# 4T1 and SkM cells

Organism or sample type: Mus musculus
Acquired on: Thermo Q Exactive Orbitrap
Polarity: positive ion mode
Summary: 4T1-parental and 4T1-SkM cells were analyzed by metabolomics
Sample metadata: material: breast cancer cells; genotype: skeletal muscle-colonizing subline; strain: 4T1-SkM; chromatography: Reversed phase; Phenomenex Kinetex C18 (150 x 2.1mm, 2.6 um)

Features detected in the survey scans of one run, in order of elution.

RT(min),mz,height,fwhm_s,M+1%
2.43,762.596,4.1e3,3,-
2.43,258.279,3.4e3,24,-
2.43,172.133,2.5e3,3,-
2.43,159.028,2.3e3,7,-
2.43,250.868,2.3e3,11,-
2.43,125.107,2.2e3,22,-
2.43,305.303,2.1e3,6,-
2.43,336.325,1.8e3,3,-
2.43,526.431,1.8e3,4,-
2.43,126.093,1.7e3,14,-
2.43,290.847,1.7e3,4,-
2.43,106.111,1.6e3,4,-
2.44,327.251,6.7e3,2,-
2.44,305.268,6.5e3,2,-
2.44,273.224,1.8e3,3,-
2.45,103.955,8.5e3,3,-
2.45,283.224,4.8e3,2,-
2.45,231.120,3.5e3,13,-
2.45,410.848,3.0e3,9,-
2.45,378.900,2.9e3,8,-
2.45,145.979,2.6e3,21,-
2.45,215.089,2.6e3,9,-
2.45,259.151,2.5e3,9,-
2.45,127.123,2.4e3,19,-
2.45,215.125,2.3e3,13,-
2.45,83.085,2.1e3,4,-
2.45,473.251,1.7e3,4,-
2.46,637.305,3.0e5,2,34
2.46,654.332,8.5e4,2,38
2.46,696.342,5.7e4,2,43
2.46,659.287,4.2e4,2,-
2.46,675.261,3.2e4,2,-
2.46,682.363,1.5e4,2,41
2.46,429.169,7.2e3,2,-
2.46,476.355,1.7e3,8,-
2.47,79.990,2.6e4,10,-
2.47,106.951,2.0e4,13,-
2.47,226.216,1.9e3,6,-
2.47,114.128,1.8e3,8,-
2.47,175.002,1.6e3,10,-
2.48,228.232,2.4e4,2,15
2.48,321.146,2.2e3,9,-
2.49,353.121,1.5e4,2,-
2.49,172.115,7.3e3,3,-
2.49,210.004,3.7e3,4,-
2.49,143.082,3.6e3,11,-
2.49,644.493,2.8e3,4,-
2.50,168.978,2.0e4,4,-
2.50,186.004,1.7e4,4,-
2.50,125.084,9.3e3,15,-
2.50,531.274,8.9e3,2,-
2.50,512.415,8.5e3,3,-
2.50,556.442,6.2e3,6,40
2.50,451.362,3.9e3,4,-
2.50,345.282,3.2e3,22,-
2.50,268.263,2.8e3,11,-
2.50,105.113,2.0e3,5,-
2.50,561.396,2.0e3,4,-
2.50,753.562,1.8e3,4,-
2.50,138.017,1.7e3,27,-
2.50,227.154,1.7e3,7,-
2.51,468.389,6.4e3,5,30
2.51,137.071,2.1e3,11,-
2.51,206.886,2.0e3,6,-
2.51,111.055,1.9e3,10,-
2.51,124.039,1.8e3,19,-
2.51,83.085,1.6e3,6,-
2.52,152.017,7.5e3,6,-
2.52,429.319,5.9e3,4,-
2.52,354.192,5.4e3,4,-
2.52,424.363,4.8e3,3,-
2.52,495.388,2.6e3,4,-
2.52,165.983,2.5e3,41,-
2.52,190.902,2.3e3,3,-
2.52,272.222,1.8e3,8,-
2.52,253.178,1.6e3,4,-
2.53,91.006,7.9e3,7,-
2.53,380.337,4.5e3,4,-
2.53,502.292,2.0e3,3,-
2.54,110.020,1.3e4,40,-
2.54,548.274,6.8e3,5,29
2.54,600.467,4.2e3,5,-
2.54,364.357,2.0e3,21,-
2.55,526.292,6.6e4,5,33
2.55,132.003,1.4e4,9,-
2.55,90.507,4.5e3,9,-
2.55,105.104,2.8e3,26,-
2.55,216.923,2.7e3,17,-
2.55,473.344,4.0e3,5,-
2.55,280.263,3.5e3,3,-
2.55,172.956,2.3e3,22,-
2.55,291.193,2.1e3,19,-
2.55,169.170,1.6e3,8,-
2.56,103.050,2.8e4,63,-
2.56,174.128,5.7e3,5,-
2.56,407.336,3.6e3,3,-
2.57,363.310,7.0e3,5,-
2.57,211.131,6.7e3,54,-
2.57,90.055,5.8e3,31,-
2.57,385.292,5.8e3,5,-
2.57,133.033,4.5e3,3,-
2.57,369.351,3.7e3,7,-
2.57,554.287,3.1e3,3,-
2.57,336.311,3.0e3,4,-
2.57,305.303,2.4e3,8,-
2.57,123.972,2.4e3,21,-
2.57,289.273,2.4e3,7,-
2.57,159.028,2.3e3,5,-
2.57,114.030,2.1e3,19,-
2.57,171.094,2.1e3,3,-
2.57,286.274,2.0e3,3,-
2.57,87.092,2.0e3,11,-
2.57,301.141,1.9e3,12,-
2.57,268.104,1.8e3,7,-
2.57,89.071,1.6e3,18,-
2.57,122.060,1.6e3,6,-
2.58,319.284,6.9e3,2,-
2.58,341.266,6.6e3,4,-
2.58,118.123,5.4e3,5,-
2.58,342.337,5.0e3,3,-
2.58,140.068,3.0e3,4,-
2.58,336.326,2.6e3,8,-
2.58,666.602,1.7e3,3,-
2.59,122.924,2.4e4,4,-
2.59,275.258,1.3e4,3,-
2.59,332.964,6.1e3,3,-
2.59,297.240,4.9e3,3,-
2.59,93.057,4.8e3,21,-
2.59,266.841,3.3e3,5,-
2.59,368.153,2.6e3,11,-
2.59,160.097,2.5e3,31,-
2.59,144.102,2.4e3,9,-
2.59,112.519,2.3e3,8,-
2.59,294.939,2.2e3,5,-
2.59,317.115,2.2e3,4,-
2.59,453.343,2.1e3,11,-
2.59,331.209,2.0e3,4,-
2.59,147.977,2.0e3,23,-
2.59,323.162,1.7e3,4,-
2.59,174.149,1.7e3,5,-
2.59,151.087,1.7e3,11,-
2.59,226.216,1.6e3,5,-
2.59,152.057,1.6e3,16,-
2.60,304.300,7.4e3,22,-
2.60,752.557,3.5e3,31,-
2.60,307.167,1.9e3,6,-
2.60,164.057,1.6e3,8,-
2.60,352.321,6.4e3,3,-
2.60,614.483,4.4e3,5,-
2.60,89.060,3.2e3,32,-
2.60,815.695,2.8e3,21,-
2.60,658.510,2.3e3,5,-
2.60,65.019,2.3e3,4,-
2.60,186.185,2.1e3,22,-
2.60,369.428,1.8e3,6,-
2.60,141.139,1.7e3,15,-
2.61,179.093,7.2e3,3,-
2.61,103.070,2.8e3,5,-
2.61,126.093,2.4e3,10,-
2.61,200.165,2.0e3,8,-
2.62,214.150,2.4e3,37,-
2.62,473.250,2.3e3,9,-
2.62,333.203,2.3e3,7,-
2.62,141.102,2.2e3,5,-
2.62,127.050,2.0e3,12,-
2.62,205.017,1.7e3,14,-
2.62,120.056,1.6e3,10,-
2.63,509.404,2.6e3,5,-
2.63,111.039,2.3e3,4,-
2.64,300.290,5.0e3,4,-
2.64,94.053,2.3e3,18,-
2.64,553.430,1.9e3,3,-
2.65,452.277,1.2e4,8,-
2.65,526.431,1.1e4,4,25
2.65,570.457,5.9e3,4,36
2.65,575.412,2.9e3,6,-
2.65,255.232,2.2e3,2,-
2.65,118.065,1.7e3,14,-
2.66,524.275,9.9e3,5,31
2.66,227.175,4.7e3,7,-
2.66,531.386,3.8e3,5,-
2.66,643.587,2.7e3,17,-
2.66,354.932,2.0e3,10,-
2.66,502.292,1.0e5,5,28
2.66,482.405,9.8e3,4,36
2.66,438.379,8.8e3,4,30
2.66,465.378,6.3e3,4,24
2.66,487.360,5.4e3,4,-
2.66,421.352,5.0e3,5,-
2.66,136.048,2.8e3,14,-
2.66,405.204,2.2e3,10,-
2.66,584.207,2.2e3,2,-
2.66,503.334,1.8e3,3,-
2.67,443.334,1.1e4,4,26
2.67,91.006,9.8e3,10,-
2.67,530.287,8.8e3,3,35
2.67,377.326,8.1e3,4,22
2.67,399.308,7.1e3,4,29
2.67,394.353,6.1e3,4,-
2.67,453.280,3.4e3,6,-
